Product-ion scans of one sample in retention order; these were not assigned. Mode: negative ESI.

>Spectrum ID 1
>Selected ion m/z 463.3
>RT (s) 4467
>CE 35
208.9 13
405.0 13
445.2 50
446.3 30
447.2 100
448.2 40
449.3 9
463.4 4

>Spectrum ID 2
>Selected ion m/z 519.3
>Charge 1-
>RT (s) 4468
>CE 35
265.0 15
265.9 3
474.4 7
475.2 35
476.2 15
477.3 8
501.2 100
502.3 37
503.3 53
504.3 19
505.4 7
517.3 7
519.3 11

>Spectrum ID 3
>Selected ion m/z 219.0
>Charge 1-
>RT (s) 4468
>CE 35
160.9 100
161.8 7
175.0 4

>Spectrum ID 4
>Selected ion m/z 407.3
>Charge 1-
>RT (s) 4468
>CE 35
389.2 100
390.2 40

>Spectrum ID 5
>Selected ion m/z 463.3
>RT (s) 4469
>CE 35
209.0 13
404.9 15
406.9 3
445.2 52
446.5 31
447.3 100
448.3 35
449.3 9
463.3 3

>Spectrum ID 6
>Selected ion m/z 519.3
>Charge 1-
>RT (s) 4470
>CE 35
265.0 16
266.0 6
463.1 3
474.3 5
475.2 41
476.2 15
477.3 9
501.3 100
502.3 44
503.3 64
504.2 21
505.2 8
517.2 7
519.4 12

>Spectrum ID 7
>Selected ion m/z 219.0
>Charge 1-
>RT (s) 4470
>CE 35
160.8 100
161.9 6
175.0 4

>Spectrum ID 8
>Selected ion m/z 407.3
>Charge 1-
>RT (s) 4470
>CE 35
389.3 100
390.3 39

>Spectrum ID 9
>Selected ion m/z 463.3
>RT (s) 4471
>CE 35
208.9 12
404.9 14
445.3 56
446.5 28
447.3 100
448.3 32
449.2 9
463.2 4

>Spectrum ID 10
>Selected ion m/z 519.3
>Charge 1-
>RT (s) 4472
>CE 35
265.1 15
266.0 4
474.3 9
475.2 36
476.3 13
477.3 7
501.2 100
502.3 45
503.2 54
504.3 18
505.4 6
517.3 6
519.5 11

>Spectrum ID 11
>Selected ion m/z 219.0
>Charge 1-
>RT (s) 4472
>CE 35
160.8 100
161.8 7
174.9 3

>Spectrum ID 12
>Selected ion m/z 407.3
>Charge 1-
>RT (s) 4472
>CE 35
389.2 100
390.2 40

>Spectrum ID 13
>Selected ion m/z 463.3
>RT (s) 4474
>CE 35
208.9 14
404.9 14
405.9 3
445.2 58
446.5 36
447.2 100
448.2 40
449.3 10
461.3 3
463.3 4

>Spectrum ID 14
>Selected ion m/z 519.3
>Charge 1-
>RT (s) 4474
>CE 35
265.1 13
266.1 3
463.4 3
474.3 6
475.2 34
476.2 15
477.3 7
501.3 100
502.3 43
503.3 61
504.3 18
505.2 10
517.4 7
519.3 12

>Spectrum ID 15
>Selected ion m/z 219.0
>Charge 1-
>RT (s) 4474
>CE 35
160.9 100
161.9 6
175.0 4

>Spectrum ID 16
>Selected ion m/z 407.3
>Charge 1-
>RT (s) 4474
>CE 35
389.2 100
390.2 39

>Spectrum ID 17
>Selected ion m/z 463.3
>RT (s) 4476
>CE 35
209.0 11
404.8 13
445.2 50
446.2 19
447.2 100
448.2 39
449.2 9
461.3 3
463.2 4

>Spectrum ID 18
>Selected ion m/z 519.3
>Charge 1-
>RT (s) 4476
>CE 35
265.0 18
463.2 3
474.2 3
475.3 39
476.2 15
477.3 8
501.3 100
502.2 48
503.3 66
504.2 19
505.2 6
517.3 6
519.4 12

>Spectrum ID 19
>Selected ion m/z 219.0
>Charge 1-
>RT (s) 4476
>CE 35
160.9 100
161.9 5
174.9 3

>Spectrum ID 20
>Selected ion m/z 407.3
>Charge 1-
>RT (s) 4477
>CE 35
389.3 100
390.2 40

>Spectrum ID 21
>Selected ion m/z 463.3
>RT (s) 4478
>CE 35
209.0 12
404.9 12
445.3 52
446.3 18
447.2 100
448.2 34
449.2 14
463.3 4

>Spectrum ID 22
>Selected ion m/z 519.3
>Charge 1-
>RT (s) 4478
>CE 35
265.0 17
266.0 4
463.2 4
474.2 4
475.2 36
476.3 13
477.3 7
501.3 100
502.3 44
503.3 56
504.3 16
505.4 8
517.3 6
519.3 14

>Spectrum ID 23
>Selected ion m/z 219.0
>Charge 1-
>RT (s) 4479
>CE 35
160.8 100
161.9 6
175.0 4

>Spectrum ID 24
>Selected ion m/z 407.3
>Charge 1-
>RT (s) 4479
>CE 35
389.3 100
390.2 37

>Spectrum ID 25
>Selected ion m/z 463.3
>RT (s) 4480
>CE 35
209.0 11
404.8 12
445.2 52
446.2 19
447.2 100
448.2 32
449.2 12
461.2 3
463.4 3

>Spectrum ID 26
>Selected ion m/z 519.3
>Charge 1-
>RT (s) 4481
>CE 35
265.0 17
266.1 3
474.3 6
475.2 33
476.3 17
477.3 8
501.3 100
502.3 42
503.3 53
504.3 20
505.4 10
517.3 5
519.4 12

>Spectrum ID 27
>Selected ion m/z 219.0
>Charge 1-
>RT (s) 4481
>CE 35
160.9 100
162.0 6
175.0 3

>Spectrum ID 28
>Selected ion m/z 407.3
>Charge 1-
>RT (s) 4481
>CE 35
389.2 100
390.3 35

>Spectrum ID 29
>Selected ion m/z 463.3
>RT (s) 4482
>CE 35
208.9 11
404.8 11
445.2 49
446.2 20
447.2 100
448.2 41
449.3 13
463.3 4

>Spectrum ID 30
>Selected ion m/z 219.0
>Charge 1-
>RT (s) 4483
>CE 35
160.9 100
162.0 5

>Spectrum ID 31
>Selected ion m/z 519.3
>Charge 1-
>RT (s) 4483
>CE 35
265.0 13
266.0 4
474.4 5
475.2 32
476.2 14
477.2 7
501.3 100
502.3 42
503.3 60
504.3 18
505.3 7
517.3 6
519.3 10

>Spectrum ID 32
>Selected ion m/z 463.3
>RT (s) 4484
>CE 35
208.9 11
404.8 14
445.2 48
446.3 19
447.2 100
448.2 35
449.2 10
461.3 3
463.3 4

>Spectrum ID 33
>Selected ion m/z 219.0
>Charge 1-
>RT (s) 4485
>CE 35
160.8 100
161.8 6

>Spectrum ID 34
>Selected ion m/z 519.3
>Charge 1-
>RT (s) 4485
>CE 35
265.0 17
463.2 4
474.1 5
475.2 34
476.2 13
477.2 11
501.3 100
502.3 43
503.3 62
504.2 19
505.2 9
517.4 8
519.3 11

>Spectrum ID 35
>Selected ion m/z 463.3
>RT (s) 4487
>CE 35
208.9 13
404.9 12
445.2 47
446.2 20
447.2 100
448.2 36
449.2 8
463.3 3

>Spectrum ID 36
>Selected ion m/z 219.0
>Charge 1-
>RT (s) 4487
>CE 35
160.9 100
161.9 5
175.0 3

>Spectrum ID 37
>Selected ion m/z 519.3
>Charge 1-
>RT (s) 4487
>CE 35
265.0 16
463.3 3
474.4 5
475.3 36
476.3 13
477.4 7
501.3 100
502.4 47
503.3 61
504.3 19
505.4 6
517.3 7
519.4 11

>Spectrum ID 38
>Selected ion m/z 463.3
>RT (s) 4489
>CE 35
209.0 12
404.8 11
445.2 55
446.2 22
447.2 100
448.2 38
449.3 10
461.4 4
463.2 5

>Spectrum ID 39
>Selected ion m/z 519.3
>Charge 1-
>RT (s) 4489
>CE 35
265.1 14
463.3 5
474.3 5
475.3 32
476.2 13
477.3 8
501.3 100
502.3 43
503.3 52
504.2 18
505.3 6
517.3 8
519.3 12

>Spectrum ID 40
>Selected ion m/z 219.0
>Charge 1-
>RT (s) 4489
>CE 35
160.9 100
161.9 7

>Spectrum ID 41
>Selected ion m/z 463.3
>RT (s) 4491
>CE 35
208.9 12
404.9 12
445.2 51
446.4 29
447.2 100
448.2 34
449.2 12
461.3 3
463.3 5

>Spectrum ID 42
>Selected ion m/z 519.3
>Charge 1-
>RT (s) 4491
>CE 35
265.0 14
266.0 4
463.3 4
474.6 5
475.3 31
476.3 14
477.2 7
501.3 100
502.3 43
503.3 53
504.3 21
505.4 7
517.3 6
519.4 9

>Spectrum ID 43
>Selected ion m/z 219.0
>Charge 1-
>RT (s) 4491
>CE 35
160.8 100
161.8 8
175.0 5

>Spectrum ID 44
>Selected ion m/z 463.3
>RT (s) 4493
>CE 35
208.9 11
404.8 13
445.3 59
446.5 28
447.3 100
448.3 33
449.3 15
463.3 4

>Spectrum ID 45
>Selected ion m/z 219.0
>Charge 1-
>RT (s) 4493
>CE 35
160.9 100
161.9 6

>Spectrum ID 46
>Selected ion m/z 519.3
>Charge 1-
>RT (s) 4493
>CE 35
265.0 19
463.2 3
474.3 5
475.2 32
476.2 16
477.3 9
501.3 100
502.3 44
503.3 56
504.3 20
505.3 8
517.4 8
519.3 12

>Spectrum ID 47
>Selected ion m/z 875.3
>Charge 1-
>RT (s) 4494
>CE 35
625.9 4
668.1 8
709.9 23
727.8 100
827.1 4
828.8 84

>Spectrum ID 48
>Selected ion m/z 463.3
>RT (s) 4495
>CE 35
209.0 13
404.1 3
404.9 16
445.2 47
446.2 21
447.2 100
448.2 36
449.3 10
461.2 3
463.4 5

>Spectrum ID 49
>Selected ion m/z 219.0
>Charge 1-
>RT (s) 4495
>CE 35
160.9 100
161.8 5
174.9 3

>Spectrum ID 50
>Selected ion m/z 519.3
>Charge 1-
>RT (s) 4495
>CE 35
265.0 18
266.1 3
463.3 4
474.1 3
475.2 39
476.2 15
477.3 8
501.3 100
502.3 48
503.3 62
504.2 19
505.3 7
517.2 7
519.3 12

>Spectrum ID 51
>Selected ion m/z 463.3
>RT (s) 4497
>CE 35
208.9 10
404.8 13
445.2 44
446.3 20
447.2 100
448.2 31
449.2 12
463.3 4

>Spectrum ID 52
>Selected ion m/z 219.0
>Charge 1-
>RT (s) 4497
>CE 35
160.9 100
162.0 5
175.1 3

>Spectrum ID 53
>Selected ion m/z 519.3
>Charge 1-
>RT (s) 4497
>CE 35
265.0 18
474.5 6
475.2 33
476.2 14
477.3 8
501.3 100
502.3 43
503.3 69
504.3 17
505.4 10
517.4 7
519.4 12

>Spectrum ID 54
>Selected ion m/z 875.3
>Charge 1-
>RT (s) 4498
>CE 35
625.7 4
668.2 11
710.1 21
727.8 100
828.1 18
828.8 62

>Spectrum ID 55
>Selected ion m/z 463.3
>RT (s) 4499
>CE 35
208.9 13
404.8 15
445.2 51
446.3 28
447.2 100
448.2 37
449.2 13
463.4 4

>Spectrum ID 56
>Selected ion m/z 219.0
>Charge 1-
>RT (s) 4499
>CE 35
160.9 100
161.9 6

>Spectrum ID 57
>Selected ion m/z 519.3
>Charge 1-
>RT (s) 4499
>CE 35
265.0 16
265.9 5
463.3 4
474.3 4
475.3 31
476.3 16
477.3 7
501.3 100
502.3 43
503.3 55
504.3 18
505.4 9
517.3 6
519.3 10

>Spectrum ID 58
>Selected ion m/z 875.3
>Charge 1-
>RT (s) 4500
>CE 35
625.7 5
668.0 8
710.0 21
727.8 100
828.7 85

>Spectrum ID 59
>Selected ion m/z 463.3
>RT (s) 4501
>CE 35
208.9 12
404.9 14
445.2 48
446.5 33
447.2 100
448.2 37
449.3 13
463.3 5

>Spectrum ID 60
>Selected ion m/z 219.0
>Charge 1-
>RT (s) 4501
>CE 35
160.9 100
161.9 5
174.9 4
